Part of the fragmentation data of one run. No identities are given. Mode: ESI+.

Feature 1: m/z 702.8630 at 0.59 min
Top (>50%): [90.9771, 158.9640, 226.9512]
Mid (5-20%): [362.9253]

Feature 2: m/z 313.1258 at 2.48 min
Top (>50%): [313.1252]
Mid (5-20%): [84.9601, 174.9003, 192.9100, 220.9052, 248.8999]
Low (<5%): [95.0494, 143.8398, 202.8956, 230.8902, 266.9113, 295.0788, 295.1129, 310.1343, 310.1660]

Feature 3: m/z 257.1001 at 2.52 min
Top (>50%): [257.0994]
Mid (5-20%): [81.0346, 97.0291, 137.0603, 177.1386, 192.9465, 193.0865, 239.0904, 239.1869]
Low (<5%): [79.0551, 95.0497, 119.0862, 175.0749, 192.9627, 211.0622, 221.0807, 222.1609, 225.0744]

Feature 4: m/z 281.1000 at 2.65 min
Top (>50%): [281.0997]
Mid (5-20%): [216.9505, 263.0888]
Low (<5%): [84.9602, 114.1031, 122.9746, 165.7974, 203.0711, 221.8645, 233.0006, 237.9077]

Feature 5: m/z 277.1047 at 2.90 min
Top (>50%): [86.0967, 194.9408]
High (20-50%): [149.0234, 149.0600, 215.0224, 217.9565, 219.0596, 237.9086, 247.0567, 261.0747]
Mid (5-20%): [80.9481, 83.0891, 107.0491, 111.0442, 166.9449]

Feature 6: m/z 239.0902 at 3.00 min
Top (>50%): [239.0889]
High (20-50%): [83.0860, 91.0548, 105.0701, 107.0493, 109.0651, 119.0855, 123.0442, 133.0650, 137.0598, 147.0807, 161.0958, 175.0748, 179.1066, 193.0856, 221.0803]
Mid (5-20%): [81.0704, 93.0704, 95.0495, 105.0339, 179.0702, 207.1017]

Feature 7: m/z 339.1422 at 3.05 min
Top (>50%): [339.1412]
Mid (5-20%): [95.0493, 121.0648, 297.8752, 307.0798, 307.1149, 321.0943, 321.1322]
Low (<5%): [81.0342, 109.0651, 125.0600, 145.0650, 151.0752, 167.0701, 209.0769, 321.2289]

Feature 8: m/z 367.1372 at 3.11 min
Top (>50%): [367.1358]
High (20-50%): [125.0236, 335.2085, 349.1273]
Mid (5-20%): [79.0548, 81.0339, 81.0705, 95.0495, 99.0444, 109.0652, 111.0440, 133.0649, 161.0606, 163.0750, 187.0757, 219.0654, 219.1499, 235.0599, 239.1068, 289.1047, 303.1230, 331.1161]

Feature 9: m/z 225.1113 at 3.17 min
Top (>50%): [107.0494, 153.0545, 165.0909, 225.1097]
High (20-50%): [91.0547, 95.0495, 105.0702, 109.0649, 123.0807, 147.0805, 161.0957, 165.0545, 179.0702, 193.0491, 207.1008]
Mid (5-20%): [81.0340, 81.0704, 119.0855, 121.0649, 151.0758, 189.0905, 211.0602]

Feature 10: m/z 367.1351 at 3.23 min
Top (>50%): [367.1364]
High (20-50%): [95.0498, 101.0241, 107.0496, 109.0656, 115.0395, 125.0232, 137.0602, 303.1234, 309.1666, 331.1186, 349.1278, 349.1989]
Mid (5-20%): [81.0344, 105.0705, 123.0810, 135.0443, 135.0811, 151.0758, 191.0714, 193.0506, 233.0814]

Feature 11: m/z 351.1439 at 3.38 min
Top (>50%): [351.1417]
High (20-50%): [95.0497, 109.0651, 123.0424, 125.0237, 147.0439, 315.1221, 333.1324]
Mid (5-20%): [79.0548, 81.0340, 81.0705, 91.0546, 97.0288, 97.0652, 123.0804, 145.0648, 147.0806, 151.0757, 161.0600, 175.0756, 177.0549, 189.0911]

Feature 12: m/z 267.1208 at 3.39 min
Top (>50%): [267.1207]
Mid (5-20%): [81.0705, 93.0705, 95.0497, 99.0446, 105.0702, 107.0497, 109.0652, 111.0446, 123.0810, 133.0649, 147.0808, 161.0964, 189.0911, 202.8956, 203.1065, 220.9058, 221.1174, 231.1024, 235.0939, 249.1113, 249.1471]

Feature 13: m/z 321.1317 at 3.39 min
Top (>50%): [321.1312]
Mid (5-20%): [261.0753, 263.0912, 303.0840, 303.1219]
Low (<5%): [79.0549, 81.0339, 109.0650, 117.0698, 119.0853, 123.0809, 125.0232, 131.0854, 135.0805, 149.0602, 159.0800, 161.0959, 173.0606, 177.0549, 187.0761, 189.0916, 241.1182]

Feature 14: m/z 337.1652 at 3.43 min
Top (>50%): [337.1624]
High (20-50%): [319.1159]
Mid (5-20%): [79.0548, 81.0342, 81.0705, 91.0550, 93.0702, 97.0652, 107.0496, 109.0650, 111.0445, 115.0393, 117.0700, 125.0229, 129.0703, 133.0647, 147.0806, 159.0803, 161.0963, 163.0749, 171.0805, 319.1514]

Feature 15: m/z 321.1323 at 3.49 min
Top (>50%): [321.1307]
Mid (5-20%): [83.0498, 93.0702, 105.0703, 107.0494, 115.0395, 121.0650, 125.0236, 129.0703, 131.0853, 137.0592, 143.0856, 151.0762, 159.0804, 215.0705, 253.1403, 303.0872, 303.1220]
Low (<5%): [91.0546, 97.0650, 109.0651, 147.0806]

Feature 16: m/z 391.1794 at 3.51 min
Top (>50%): [149.0232]
Mid (5-20%): [167.0342, 359.1455, 373.1242]

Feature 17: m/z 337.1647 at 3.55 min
Top (>50%): [97.0652, 337.1624]
High (20-50%): [79.0547, 91.0547, 95.0497, 105.0702, 109.0652, 113.0601, 117.0700, 125.0233, 129.0702, 131.0856, 141.0703, 143.0853, 145.0652, 147.0807, 159.0803, 161.0967, 167.0852]
Mid (5-20%): [93.0704, 155.0856, 187.0753]

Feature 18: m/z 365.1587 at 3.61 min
Top (>50%): [115.0392, 347.1486, 365.1566]
High (20-50%): [109.0653, 125.0235, 245.0807, 277.1061, 305.1024, 315.1223]
Mid (5-20%): [79.0549, 81.0705, 87.0445, 95.0494, 99.0445, 121.0650, 131.0856, 137.0599, 147.0806, 175.0755, 297.1116, 333.1310, 347.1839]

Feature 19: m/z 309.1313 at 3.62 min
Top (>50%): [309.1308]
Mid (5-20%): [79.0549, 91.0546, 93.0703, 95.0497, 97.0653, 99.0443, 107.0858, 109.0652, 115.0390, 121.1007, 123.0808, 125.0598, 135.0442, 145.1012, 171.0810, 175.0757, 189.0537, 217.0851, 277.1050, 291.1211, 291.1565]

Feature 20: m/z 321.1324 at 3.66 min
Top (>50%): [321.1310]
High (20-50%): [107.0495, 115.0393, 135.0441, 207.0653]
Mid (5-20%): [79.0548, 81.0704, 87.0446, 91.0549, 93.0704, 95.0496, 105.0701, 119.0858, 129.0700, 133.0649, 143.0857, 145.0650, 147.0807, 149.0600, 163.0755, 201.0906, 303.1223]

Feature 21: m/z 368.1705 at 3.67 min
Top (>50%): [79.0548, 81.0340, 81.0705, 83.0497, 91.0547, 95.0496, 97.0651, 105.0702, 109.0650, 117.0701, 123.0444, 129.0699, 131.0493, 133.0648, 141.0699, 145.0649]
High (20-50%): [97.0288, 115.0546, 135.0440, 149.0597, 171.0804, 173.0595]

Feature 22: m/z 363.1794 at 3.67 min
Top (>50%): [363.1782]
Mid (5-20%): [79.0549, 105.0704, 109.0653, 115.0391, 303.1236, 345.1317, 345.1685]
Low (<5%): [81.0705, 87.0447, 91.0549, 95.0497, 97.0653, 107.0496, 121.0651, 125.0232, 131.0860, 137.0601, 149.0602, 163.0752, 219.0637, 271.0971]

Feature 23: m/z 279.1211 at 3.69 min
Top (>50%): [279.1207]
Mid (5-20%): [95.0497, 95.0859, 109.0654, 145.0651, 204.0439, 261.1114]
Low (<5%): [79.0548, 81.0706, 91.0550, 105.0702, 121.0648, 145.1015, 149.0237, 159.0803, 161.0600, 163.0751, 173.0961, 177.0914, 219.1015, 233.0807, 247.0955]

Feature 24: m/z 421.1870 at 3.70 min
Top (>50%): [277.1043, 421.1834]
Mid (5-20%): [153.0518, 167.0684, 197.0421, 245.0779, 389.1564, 403.1762]
Low (<5%): [177.0538, 235.0946, 247.0935, 403.1273]

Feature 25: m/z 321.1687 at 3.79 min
Top (>50%): [321.1678]
High (20-50%): [123.0807, 303.1216]
Mid (5-20%): [79.0549, 81.0703, 91.0548, 93.0704, 95.0496, 95.0858, 97.0655, 105.0703, 107.0498, 109.0649, 115.0392, 125.0235, 129.0699, 147.0809, 149.0600, 161.0599, 161.0965, 247.0968, 303.1563]

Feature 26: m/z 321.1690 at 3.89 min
Top (>50%): [321.1671]
Mid (5-20%): [79.0549, 81.0704, 91.0547, 93.0704, 95.0497, 105.0702, 109.0650, 115.0391, 117.0701, 121.0649, 123.0806, 125.0233, 131.0854, 137.0598, 143.0857, 145.0649, 149.0599, 187.0758, 285.1480, 303.1212, 303.1588]

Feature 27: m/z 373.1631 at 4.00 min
Top (>50%): [341.1357, 373.1626]
Mid (5-20%): [203.0312, 206.9960, 327.0847, 337.1414, 355.1520]
Low (<5%): [95.0497, 115.0393, 125.0216, 188.9861, 203.0018, 355.1137]

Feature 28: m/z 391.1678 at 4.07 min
Top (>50%): [149.0233, 391.1711]
Mid (5-20%): [167.0338, 215.0668, 288.0957, 359.1484, 373.1618, 373.2003]
Low (<5%): [95.0496, 109.0652, 147.0809, 355.1518]

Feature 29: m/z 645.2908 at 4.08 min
Top (>50%): [645.2913]
Mid (5-20%): [497.2513, 541.2437, 572.2643, 599.2856, 601.2997]
Low (<5%): [81.0338, 133.1005, 252.1941, 477.7452]

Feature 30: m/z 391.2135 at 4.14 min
Top (>50%): [149.0232, 391.2090]
Mid (5-20%): [373.2017]
Low (<5%): [93.0704, 109.0651, 119.0858, 167.0341, 373.1611]

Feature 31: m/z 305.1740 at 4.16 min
Top (>50%): [79.0547, 93.0703, 95.0496, 107.0495, 121.1012, 129.0698, 163.1116, 305.1731]
High (20-50%): [81.0705, 85.0654, 91.0547, 105.0701, 113.0598, 117.0700, 137.0595, 143.0855, 145.0645, 157.1007, 159.0804, 185.0962, 187.0754, 245.1526]

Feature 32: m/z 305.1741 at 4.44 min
Top (>50%): [305.1725]
High (20-50%): [79.0548, 81.0705, 91.0548, 93.0703, 95.0497, 105.0702, 107.0493, 111.0806, 117.0700, 119.0858, 129.0697, 131.0857, 133.0648, 135.0804, 137.0601, 143.0856, 145.0651, 147.0802, 157.1014, 287.1277, 287.1638]

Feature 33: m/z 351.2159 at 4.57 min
Top (>50%): [351.2139]
Mid (5-20%): [79.0548, 81.0705, 87.0445, 91.0547, 93.0702, 95.0495, 95.0858, 105.0701, 107.0497, 107.0856, 109.0650, 115.0392, 121.0649, 125.0233, 129.0700, 131.0856, 137.0598, 149.0960, 217.1224, 315.1945, 333.2043]

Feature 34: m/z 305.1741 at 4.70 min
Top (>50%): [149.0597, 305.1724]
High (20-50%): [79.0548, 81.0704, 91.0547, 93.0703, 95.0495, 95.0858, 105.0702, 107.0859, 109.0653, 117.0700, 119.0856, 125.0235, 129.0701, 131.0855, 143.0856, 147.0801, 163.1116, 189.0910, 259.1693, 287.1636]

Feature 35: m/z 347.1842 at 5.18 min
Top (>50%): [347.1828]
Mid (5-20%): [79.0548, 81.0706, 91.0548, 93.0705, 95.0859, 105.0703, 107.0857, 109.0651, 109.1015, 115.0391, 117.0701, 119.0858, 121.0652, 121.1013, 131.0856, 133.0648, 133.1013, 167.0079, 171.1170, 259.0706, 329.1725]

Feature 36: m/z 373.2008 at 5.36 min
Top (>50%): [332.1311, 373.1982]
High (20-50%): [103.9848]
Mid (5-20%): [243.0992, 331.1274]
Low (<5%): [79.0549, 81.0705, 91.9512, 93.0707, 95.0860, 107.0863, 109.1016, 115.0389, 117.0704, 219.0609, 222.0250, 313.1783, 355.1889]

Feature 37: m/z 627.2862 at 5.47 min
Top (>50%): [627.2809]
Mid (5-20%): [81.0709, 325.1421, 380.3179, 567.2609]
Low (<5%): [82.9093, 248.0240, 270.1744, 341.1379]

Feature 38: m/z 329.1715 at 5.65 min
Top (>50%): [329.1720]
Mid (5-20%): [79.0548, 81.0706, 83.0864, 93.0707, 95.0864, 107.0861, 109.1018, 121.1020, 133.1015, 294.2150]
Low (<5%): [91.0549, 97.0658, 105.0705, 117.0702, 131.0859, 135.1174, 143.0850, 147.0804, 147.1174, 149.1319, 171.1166]

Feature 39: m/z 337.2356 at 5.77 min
Top (>50%): [95.0860, 121.0649, 337.2348]
High (20-50%): [81.0704, 149.0596]
Mid (5-20%): [79.0548, 91.0547, 93.0703, 95.0496, 105.0702, 107.0494, 107.0859, 115.0391, 119.0858, 121.1012, 123.0804, 135.0803, 137.1323, 147.0805, 151.1116, 165.0912, 319.2261]

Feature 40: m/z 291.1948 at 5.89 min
Top (>50%): [99.0444, 291.1938]
High (20-50%): [127.0391, 273.1847]
Mid (5-20%): [79.0549, 81.0341, 81.0704, 91.0549, 93.0703, 95.0496, 95.0861, 109.0285, 109.1014, 117.0701, 121.1014, 129.0700, 131.0856, 133.1013, 137.0597, 143.0850, 149.0597, 157.1011]

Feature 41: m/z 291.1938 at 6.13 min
Top (>50%): [291.1932]
Mid (5-20%): [79.0548, 81.0706, 91.0547, 93.0704, 95.0862, 105.0701, 107.0859, 109.1014, 119.0858, 123.0442, 129.0698, 143.0859, 145.1017, 147.0805, 149.0599, 171.1171, 189.0910, 189.1278, 193.1230, 227.0958, 273.1846]

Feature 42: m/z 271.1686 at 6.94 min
Top (>50%): [155.0856, 169.1010, 211.1479, 271.1671]
High (20-50%): [91.0547, 117.0701, 129.0697, 131.0856, 141.0699, 143.0858, 183.1171, 229.1591]
Mid (5-20%): [81.0705, 93.0703, 95.0859, 105.0702, 119.0861, 145.1011, 157.1013, 209.1326, 235.1482, 253.1590]

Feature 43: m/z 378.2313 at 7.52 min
Top (>50%): [337.2044, 355.2152]
High (20-50%): [213.0795]
Mid (5-20%): [91.9483, 195.0689, 229.0749, 231.0912, 307.1962, 319.1942, 378.2305]
Low (<5%): [218.8884, 304.7993]

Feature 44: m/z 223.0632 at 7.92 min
Top (>50%): [140.9616, 209.0113, 223.0634]
High (20-50%): [96.9722, 112.9672, 158.9718, 210.9909]
Mid (5-20%): [95.0861, 123.1367, 149.0233, 207.0328]

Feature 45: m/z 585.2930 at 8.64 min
Top (>50%): [103.9848, 585.2955]
High (20-50%): [315.1323, 316.1403]
Mid (5-20%): [77.9694, 145.8888, 246.0624, 257.0542, 259.0708, 272.7016, 313.1183, 549.0076, 557.4091]
Low (<5%): [78.0296]

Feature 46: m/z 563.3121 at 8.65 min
Top (>50%): [563.3123]
High (20-50%): [293.1507]
Mid (5-20%): [91.9490, 294.1588]
Low (<5%): [108.0187, 119.0551, 169.0622, 192.0450, 208.0798, 217.9841, 224.0806, 235.0734, 251.1046, 519.3221]

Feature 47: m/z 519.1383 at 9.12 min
Top (>50%): [299.0616]
High (20-50%): [149.0447, 167.0554, 281.0509]
Mid (5-20%): [91.0580, 91.9498, 221.0839, 239.0951, 283.0298, 344.9761, 359.0272]
Low (<5%): [225.0419, 253.1851, 266.9975, 342.8288, 394.2834, 415.0368]

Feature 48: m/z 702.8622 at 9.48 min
Top (>50%): [90.9771, 158.9640, 226.9513]
Mid (5-20%): [362.9277]

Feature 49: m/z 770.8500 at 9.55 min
Top (>50%): [90.9771, 158.9639, 226.9513]
Mid (5-20%): [91.9515, 362.9265]
Low (<5%): [91.9466]

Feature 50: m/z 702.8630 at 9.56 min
Top (>50%): [90.9771, 158.9640, 226.9513]
Mid (5-20%): [362.9265]

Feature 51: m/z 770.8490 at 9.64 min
Top (>50%): [90.9771, 158.9640, 226.9512]
Mid (5-20%): [362.9260]
Low (<5%): [430.9155]

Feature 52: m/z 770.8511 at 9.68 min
Top (>50%): [90.9771, 158.9640, 226.9513]
Mid (5-20%): [362.9253]
Low (<5%): [430.9127]

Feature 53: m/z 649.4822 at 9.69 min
Top (>50%): [649.4804]
High (20-50%): [195.9706, 263.9577]
Mid (5-20%): [136.9921, 141.1163, 285.9402, 331.9463, 365.8113, 631.4725]

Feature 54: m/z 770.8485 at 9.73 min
Top (>50%): [90.9771, 158.9640, 226.9512]
Mid (5-20%): [362.9261]
Low (<5%): [430.9137]

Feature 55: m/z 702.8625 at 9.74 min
Top (>50%): [90.9771, 158.9640, 226.9512]
Mid (5-20%): [362.9256]

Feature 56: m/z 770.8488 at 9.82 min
Top (>50%): [90.9771, 158.9641, 226.9513]
Mid (5-20%): [362.9261]
Low (<5%): [430.9124]

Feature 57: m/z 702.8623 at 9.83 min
Top (>50%): [90.9771, 158.9640, 226.9513]
Mid (5-20%): [362.9257]

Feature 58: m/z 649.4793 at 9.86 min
Top (>50%): [649.4795]
High (20-50%): [195.9706, 263.9580, 331.9449]
Mid (5-20%): [149.0748, 285.9403, 297.2014, 353.9225, 399.9319, 617.4431]

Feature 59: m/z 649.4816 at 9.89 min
Top (>50%): [649.4793]
High (20-50%): [195.9703, 263.9583, 331.9448]
Mid (5-20%): [91.9465, 91.9520, 254.1834, 285.9407, 297.8403, 399.9327, 405.2450, 533.3924, 576.3081, 645.0915]
Low (<5%): [90.9769]

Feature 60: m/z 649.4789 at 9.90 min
Top (>50%): [649.4799]
High (20-50%): [195.9708, 263.9578, 533.3963]
Mid (5-20%): [90.9771, 91.9474, 91.9524, 132.9414, 212.9887, 331.9463, 366.0612, 399.9339, 627.4874]

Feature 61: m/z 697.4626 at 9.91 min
Top (>50%): [301.1775, 381.2762]
High (20-50%): [123.0419]
Mid (5-20%): [81.0708, 91.9486, 369.2387, 395.2926, 423.2891]
Low (<5%): [182.8744, 356.8087, 369.8312, 397.2685, 400.2518, 541.8495, 598.1970, 601.5584]

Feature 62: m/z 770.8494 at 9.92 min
Top (>50%): [90.9771, 158.9640, 226.9513]
Mid (5-20%): [362.9267, 430.9138]

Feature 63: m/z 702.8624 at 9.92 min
Top (>50%): [158.9640, 226.9514]
High (20-50%): [90.9771]
Mid (5-20%): [362.9253]
Low (<5%): [294.9398]

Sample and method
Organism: Stachytarpheta cayennensis
Acquired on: Q Exactive
Latitude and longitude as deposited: 21.64 N, 158.07 W
Extract: methanol-water (4:1)
Method: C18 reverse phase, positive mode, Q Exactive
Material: plant
Data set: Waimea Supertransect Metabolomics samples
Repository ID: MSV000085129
